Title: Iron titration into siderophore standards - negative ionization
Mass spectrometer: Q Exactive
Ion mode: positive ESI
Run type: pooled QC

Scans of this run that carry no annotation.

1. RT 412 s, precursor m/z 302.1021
77.5797, 7
77.5856, 9
77.5903, 11
77.5945, 10
88.3028, 7
106.8289, 5
119.9327, 5
284.0920, 100
302.1025, 35

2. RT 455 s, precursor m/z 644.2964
268.0968, 100
286.1075, 17
314.1385, 25

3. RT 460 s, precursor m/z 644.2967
268.0968, 100
286.1075, 18
314.1383, 27

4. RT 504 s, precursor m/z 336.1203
98.0169, 6
100.8705, 6
118.1026, 6
336.1208, 100

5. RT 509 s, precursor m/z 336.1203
77.6501, 6
77.6554, 11
77.6598, 12
90.7989, 5
111.2026, 5
310.6005, 9
310.6344, 17
310.6645, 11
336.1202, 100

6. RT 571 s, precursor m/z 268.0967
77.6144, 7
77.6211, 8
77.6327, 10
77.6366, 12
77.6403, 8
90.2598, 6
90.9769, 17
101.3643, 6
121.4819, 7
173.2841, 6
179.4923, 6
212.1066, 7
256.3903, 7
268.0966, 100
